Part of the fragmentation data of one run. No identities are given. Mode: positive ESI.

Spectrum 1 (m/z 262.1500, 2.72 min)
262.150:32
248.129:6
247.124:36
246.118:100
232.100:15
206.087:2
205.074:3
203.135:19
202.125:4
188.109:5
187.103:15
186.096:13
173.087:2
172.079:3
146.100:6
146.064:5
145.091:2
145.068:4

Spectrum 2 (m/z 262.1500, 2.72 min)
262.150:24
248.130:3
247.124:35
246.118:100
233.110:3
232.103:15
206.085:4
205.078:3
203.137:11
202.128:4
188.111:6
187.104:15
186.096:13
174.096:2
173.089:2
172.080:4
146.101:5
91.058:2

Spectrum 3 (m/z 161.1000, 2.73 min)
146.076:54
145.067:72
132.058:13
131.053:100
129.075:10
128.065:35
127.057:50
121.068:64
117.074:35
116.065:15
115.058:50
105.074:61
104.063:8
103.058:51
93.074:10
91.057:61
79.059:15
77.042:44

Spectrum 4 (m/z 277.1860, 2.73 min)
236.179:12
235.175:100
219.142:13
217.162:8
189.132:4
180.114:12
179.111:95
163.079:8
150.916:5
133.915:7
133.103:4
131.090:6
129.074:5
123.049:10
117.073:5
107.054:5
105.075:5
91.058:6

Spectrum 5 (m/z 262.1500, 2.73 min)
262.150:25
248.125:3
247.124:33
246.119:100
232.103:12
206.087:4
204.139:2
203.135:15
202.128:4
188.110:4
187.103:13
186.096:9
173.086:4
172.080:2
147.075:2
146.100:6
145.092:3
144.088:2

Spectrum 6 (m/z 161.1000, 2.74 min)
161.102:10
146.077:42
145.070:57
132.060:11
131.053:100
129.072:8
128.066:45
127.059:32
121.069:56
118.080:7
117.074:38
116.064:15
115.057:49
105.073:49
103.058:48
91.058:46
79.058:7
77.041:42

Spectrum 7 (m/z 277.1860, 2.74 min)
236.177:10
235.174:88
219.143:12
217.164:7
189.131:4
180.115:8
179.111:100
163.078:9
159.118:5
159.084:3
143.088:4
135.083:3
133.914:3
132.908:4
131.089:5
129.073:8
123.048:7
115.059:4

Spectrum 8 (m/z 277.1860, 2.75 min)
236.178:14
235.175:99
219.142:14
217.164:9
180.114:8
179.111:100
163.081:6
161.099:4
159.122:5
159.086:7
149.910:3
131.089:7
129.072:5
123.048:10
107.053:4
105.073:6
95.053:4
91.057:5

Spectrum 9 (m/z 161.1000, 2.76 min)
147.081:8
146.075:43
145.069:57
133.105:7
132.058:13
131.052:100
129.072:9
128.065:31
127.059:29
121.069:51
117.074:28
116.066:11
115.058:41
105.074:53
103.057:50
93.071:13
91.057:41
77.042:37

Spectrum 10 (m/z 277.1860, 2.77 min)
236.180:12
235.175:100
219.142:10
217.164:6
180.113:7
179.111:95
163.079:7
159.121:3
159.085:3
150.918:3
133.917:5
131.090:6
129.069:4
123.048:6
119.085:5
117.072:3
115.060:3
107.052:3

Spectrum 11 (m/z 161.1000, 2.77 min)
161.102:7
146.077:51
145.068:51
132.056:14
131.054:100
129.070:12
128.065:29
127.058:37
121.069:50
118.083:7
117.074:33
116.063:13
115.058:41
105.072:57
103.058:49
102.050:7
91.058:40
77.041:47

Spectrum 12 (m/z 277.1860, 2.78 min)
236.179:14
235.174:100
219.144:14
217.163:10
180.114:7
179.111:91
163.078:12
159.119:5
149.911:5
133.912:7
132.908:7
131.088:10
129.074:6
123.047:9
119.090:5
115.059:5
95.054:5
91.058:5

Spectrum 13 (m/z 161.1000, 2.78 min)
161.098:9
146.076:42
145.069:45
133.108:9
132.060:12
131.054:100
129.071:5
128.066:36
127.059:34
122.074:7
121.068:50
117.071:18
116.062:13
115.058:48
105.074:57
103.057:59
91.058:62
77.042:55

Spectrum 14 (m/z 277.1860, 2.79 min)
236.178:9
235.174:73
219.142:13
217.159:11
179.111:100
167.922:5
163.079:6
159.123:7
157.103:6
150.920:6
149.910:6
135.081:6
133.915:11
132.907:9
131.087:5
128.065:7
123.047:10
119.958:6

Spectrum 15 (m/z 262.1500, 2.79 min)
262.150:32
248.129:7
247.124:42
246.118:100
232.102:12
206.083:5
204.140:2
203.137:19
202.126:4
187.103:13
186.097:13
160.113:2
147.071:2
146.101:3
146.064:2
145.094:2
145.068:4
117.070:2

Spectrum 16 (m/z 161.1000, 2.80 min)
146.077:62
145.070:92
131.052:100
128.066:45
127.055:49
122.072:11
121.068:65
117.072:35
116.064:10
115.058:54
108.054:7
106.074:8
105.073:47
104.062:9
103.057:59
102.050:9
91.058:49
77.042:62

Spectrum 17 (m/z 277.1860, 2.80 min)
236.176:17
235.177:97
219.145:21
217.165:12
198.934:13
180.112:11
179.110:100
167.923:26
150.919:18
149.912:36
133.914:30
132.909:44
131.088:12
129.075:11
123.046:14
115.057:13
107.054:12
105.075:14

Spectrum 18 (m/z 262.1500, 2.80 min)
262.149:47
248.135:2
247.123:42
246.118:100
232.101:16
219.095:3
206.090:3
204.134:3
203.134:15
187.103:32
186.096:12
173.092:3
160.117:4
146.068:6
144.086:6
131.070:6
119.086:2
91.056:4

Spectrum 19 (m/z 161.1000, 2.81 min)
146.075:50
145.070:100
144.061:13
134.071:15
132.057:13
131.051:64
128.064:33
127.061:36
121.068:33
117.072:20
115.060:33
105.073:65
104.061:10
103.056:32
102.052:16
91.058:72
79.057:15
77.043:69

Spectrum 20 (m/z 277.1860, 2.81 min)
236.179:27
235.174:72
217.165:24
198.930:38
179.112:80
168.930:14
167.920:25
154.905:13
151.923:28
150.920:39
149.910:30
133.916:100
132.907:49
131.092:21
129.071:14
97.955:11
91.061:10
91.053:10

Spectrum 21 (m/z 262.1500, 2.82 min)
262.150:30
248.127:6
247.126:41
246.118:100
232.103:25
205.086:6
204.137:7
203.136:25
202.136:6
188.109:13
187.104:21
186.091:18
173.090:10
150.916:7
146.104:6
146.065:6
145.086:7
131.078:7

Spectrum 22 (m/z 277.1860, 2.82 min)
235.173:55
218.918:23
217.150:12
201.059:12
200.923:15
198.938:21
179.110:55
168.925:16
167.924:42
154.905:14
151.925:24
150.915:41
150.014:15
149.910:49
133.915:65
132.909:100
120.084:12
91.057:21

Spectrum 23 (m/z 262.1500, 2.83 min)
262.149:46
248.129:6
247.129:8
247.115:21
246.119:100
232.103:24
206.081:7
203.140:17
202.122:5
188.104:6
187.103:23
186.097:17
173.077:9
145.097:6
145.039:9
144.087:4
131.078:7
120.084:8

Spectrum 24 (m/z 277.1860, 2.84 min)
235.173:54
217.163:12
216.947:13
201.056:28
195.920:14
180.111:21
179.109:53
177.906:18
167.921:31
154.903:15
151.922:28
150.920:26
149.911:75
133.916:100
132.909:64
120.084:23
120.076:19
103.058:12

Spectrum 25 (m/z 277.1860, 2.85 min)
235.174:9
198.933:22
190.938:12
179.111:26
168.926:20
167.921:30
151.925:23
150.921:59
150.911:23
149.912:76
137.049:9
133.917:100
132.909:88
123.054:10
120.084:22
107.063:9
105.076:13
91.059:9

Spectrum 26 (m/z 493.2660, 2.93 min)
314.113:2
240.243:2
224.091:2
209.120:3
207.107:4
205.075:2
196.112:2
180.118:3
161.101:2
136.089:13
135.125:3
135.084:100
130.079:2
108.059:3
107.052:60
105.075:2
95.053:6
77.041:2

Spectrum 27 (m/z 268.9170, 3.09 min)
255.096:17
215.134:19
198.929:59
192.993:18
192.981:20
168.075:54
157.032:97
145.057:26
140.918:22
136.062:63
125.096:26
124.093:24
122.953:16
121.040:17
120.040:19
119.037:100
110.027:43
86.099:19

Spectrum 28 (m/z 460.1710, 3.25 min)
422.420:11
414.168:9
324.114:9
323.109:12
313.130:41
312.120:100
297.106:24
270.121:14
269.111:13
257.122:8
245.130:9
167.063:12
160.889:9
157.097:12
144.050:38
143.067:12
142.068:11
140.057:11

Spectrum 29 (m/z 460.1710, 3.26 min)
460.169:25
347.255:10
324.122:14
313.112:61
312.122:100
297.131:20
271.125:11
269.115:24
268.105:9
257.111:13
167.066:31
144.045:33
142.069:10
131.055:14
115.058:9
107.055:11
103.058:38
93.075:10

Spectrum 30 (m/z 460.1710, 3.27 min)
460.174:14
416.192:9
358.146:9
324.120:26
323.110:9
313.118:14
312.118:100
297.107:18
296.123:23
295.114:13
269.111:23
268.092:13
256.107:19
230.250:9
181.080:9
167.066:29
144.048:25
103.056:23

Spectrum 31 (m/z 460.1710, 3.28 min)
325.124:27
313.116:11
312.121:100
299.120:11
298.113:16
297.128:30
296.126:12
284.121:37
283.113:21
269.106:42
184.080:10
180.056:12
167.064:12
144.050:51
142.069:13
131.057:16
103.058:40
79.056:16

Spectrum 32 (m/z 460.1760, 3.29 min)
460.183:18
343.107:9
326.126:7
325.131:26
324.121:16
323.108:18
313.121:9
312.119:100
297.111:8
296.119:17
269.117:19
169.073:10
168.071:7
167.063:19
144.046:35
143.063:16
140.053:9
103.059:33

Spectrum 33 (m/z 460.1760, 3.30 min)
333.151:7
325.129:33
324.122:12
313.109:28
312.119:100
297.128:11
296.128:11
284.119:9
270.120:8
269.110:35
246.152:7
244.115:6
209.076:7
167.066:30
144.050:27
143.073:10
119.089:11
103.056:23

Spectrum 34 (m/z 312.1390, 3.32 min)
266.135:2
249.120:2
248.122:3
229.884:2
227.888:1
211.878:5
210.873:1
195.056:2
194.076:2
185.076:17
181.077:3
168.067:10
167.064:100
166.056:2
144.046:2
141.058:3
140.054:28
89.040:1

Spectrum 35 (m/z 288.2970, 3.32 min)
249.242:5
233.099:5
229.211:9
227.209:14
218.946:6
167.078:7
149.114:5
146.057:6
144.092:5
137.113:11
123.097:6
120.051:42
117.072:17
110.080:8
106.089:77
91.058:6
88.078:100
70.070:46

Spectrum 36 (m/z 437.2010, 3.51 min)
437.203:100
411.174:3
410.164:7
365.123:3
356.049:4
343.119:5
333.815:4
333.137:3
304.129:3
303.126:19
258.136:6
253.125:3
252.274:3
238.262:3
224.030:3
188.121:5
120.087:9

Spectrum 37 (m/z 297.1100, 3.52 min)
271.124:3
270.958:2
270.118:15
269.198:2
269.112:100
268.106:80
267.224:3
267.095:24
266.095:3
244.109:2
242.090:9
241.092:19
220.116:2
139.120:3
137.059:3
120.089:6
91.060:2
91.052:4

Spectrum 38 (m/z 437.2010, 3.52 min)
437.204:100
410.176:11
394.149:7
380.825:4
378.838:4
304.135:7
303.132:9
290.095:5
256.889:9
238.260:4
197.999:4
196.096:4
186.024:4
181.068:4
174.040:4
135.070:4
121.074:4
115.056:13

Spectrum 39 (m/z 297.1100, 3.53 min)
297.109:40
288.795:3
271.097:2
270.115:17
269.250:3
269.112:75
268.105:100
267.097:13
242.092:7
241.096:16
201.779:3
167.073:4
162.099:2
158.111:2
154.054:3
143.082:1
105.076:3
78.986:2

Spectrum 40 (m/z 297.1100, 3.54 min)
297.107:23
270.116:9
269.185:1
269.112:100
268.106:63
267.096:13
266.092:4
243.105:1
242.101:5
241.093:9
240.084:4
175.116:2
169.081:2
167.076:2
143.091:1
138.067:2
115.050:2
105.074:2

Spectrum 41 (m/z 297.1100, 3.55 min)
297.108:39
270.117:19
269.114:100
268.105:69
268.065:3
267.100:15
242.085:4
241.094:17
240.094:5
217.097:2
192.070:2
191.077:2
158.105:2
133.104:1
127.059:1
116.059:2
114.047:2
79.059:2

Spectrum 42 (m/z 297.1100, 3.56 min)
297.107:36
290.954:1
273.953:2
270.116:12
269.112:100
268.195:3
268.106:83
267.092:15
266.087:3
256.887:1
242.095:5
241.091:16
240.086:4
215.076:2
208.075:2
194.910:1
184.157:1
167.081:2

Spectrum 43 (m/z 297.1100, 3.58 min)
297.108:32
271.118:2
270.116:12
269.113:100
268.106:72
267.095:13
266.097:2
258.108:1
242.098:6
241.094:15
240.086:3
167.081:1

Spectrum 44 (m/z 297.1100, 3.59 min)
297.108:28
271.103:1
270.118:16
269.113:100
268.106:85
267.095:9
266.089:1
243.097:2
242.097:6
241.093:15
240.081:2
167.075:2

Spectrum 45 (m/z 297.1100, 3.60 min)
297.108:35
271.122:2
270.116:18
269.234:1
269.112:100
268.105:80
267.099:16
266.088:2
242.097:8
241.092:16
240.088:3
167.074:3
166.070:1

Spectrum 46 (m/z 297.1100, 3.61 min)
297.110:32
270.115:16
269.113:100
268.106:77
267.100:11
266.092:2
243.109:1
242.101:7
241.096:10
240.085:2
167.078:1

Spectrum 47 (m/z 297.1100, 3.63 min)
297.108:36
271.118:2
270.116:17
269.111:100
268.104:80
267.097:12
266.095:4
263.033:3
242.099:4
241.144:1
241.091:23
217.099:1

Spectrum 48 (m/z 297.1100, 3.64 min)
297.111:32
275.199:1
270.115:16
269.114:100
268.105:75
267.097:7
266.086:3
243.101:2
242.098:7
241.093:16
240.079:1
167.075:2
139.088:1
126.099:2

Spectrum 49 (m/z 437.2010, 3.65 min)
437.200:100
435.241:16
408.169:5
396.141:8
391.259:5
378.185:5
332.845:6
307.131:5
303.118:7
299.044:6
243.103:25
240.105:7
231.095:4
179.983:4
170.199:7
167.133:8
155.141:5
149.140:6

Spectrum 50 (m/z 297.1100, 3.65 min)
297.109:59
270.118:19
269.209:8
269.112:100
268.107:61
267.096:17
266.087:4
242.097:11
241.094:8
227.073:13
200.936:2
189.068:2
167.072:3
166.066:2
158.205:3
142.076:2
140.061:3
127.010:2

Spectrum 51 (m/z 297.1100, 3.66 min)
297.108:47
270.115:13
269.269:8
269.115:91
268.145:2
268.105:100
267.095:5
242.101:11
242.077:5
241.093:13
218.947:2
210.024:2
159.076:2
135.080:3
132.940:2
128.956:2
108.081:2
105.970:2

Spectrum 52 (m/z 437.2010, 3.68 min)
437.204:100
421.154:3
411.369:2
410.173:4
408.154:2
395.145:2
362.097:9
350.432:3
321.125:3
303.127:13
299.261:3
293.115:2
245.117:2
243.109:2
193.149:3
157.063:5
129.133:4
113.030:3

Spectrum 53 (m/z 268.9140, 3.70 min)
243.103:6
241.102:5
237.170:5
216.079:6
198.925:49
169.094:6
167.086:6
165.076:5
153.066:8
143.915:7
142.065:7
141.078:5
136.064:21
92.059:5
91.057:100
84.048:5
62.017:5

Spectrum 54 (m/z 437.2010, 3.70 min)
437.203:100
411.172:4
410.165:12
394.135:4
370.230:4
346.114:4
341.672:4
323.314:6
316.739:4
305.114:8
303.122:12
257.889:4
255.153:4
236.046:9
212.256:4
199.072:4
133.106:5
117.058:4

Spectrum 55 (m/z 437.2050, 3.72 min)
437.201:100
410.173:5
408.155:5
396.861:5
394.149:8
369.142:4
368.899:5
320.180:4
310.126:5
308.316:4
303.129:10
271.131:4
258.072:6
183.167:6
161.132:8
129.060:6
121.034:5
111.045:5

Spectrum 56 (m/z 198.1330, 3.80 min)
157.962:5
156.968:13
140.946:6
139.952:7
138.955:100
130.078:5
128.063:5
101.020:18
98.049:6
78.988:16
72.943:10

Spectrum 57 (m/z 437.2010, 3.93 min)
423.143:100
410.176:63
410.152:87
408.137:54
397.831:41
352.144:46
345.141:41
343.131:46
318.133:66
317.117:72
304.127:45
303.128:37
298.109:42
293.205:58
233.007:49
218.105:37
196.223:61
139.052:75

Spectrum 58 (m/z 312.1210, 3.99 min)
269.112:1
268.111:2
229.906:1
229.887:4
228.905:2
211.880:9
211.869:2
210.883:10
209.880:6
195.063:2
185.077:13
168.071:10
167.065:100
159.027:3
156.041:4
141.058:3
140.053:44
132.949:2

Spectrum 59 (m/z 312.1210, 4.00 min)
255.924:3
229.885:6
212.879:3
212.065:3
211.877:7
211.001:3
210.882:10
209.877:9
186.071:5
185.078:20
168.096:3
168.068:7
167.064:100
166.054:5
165.027:4
155.067:3
140.054:52
114.037:3

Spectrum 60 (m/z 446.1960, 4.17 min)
400.184:9
364.240:21
347.831:20
336.121:9
311.140:12
309.127:17
308.118:9
299.139:9
298.142:11
297.131:100
296.124:36
283.132:12
282.112:8
281.121:18
270.123:7
242.107:8
193.084:10
155.122:14
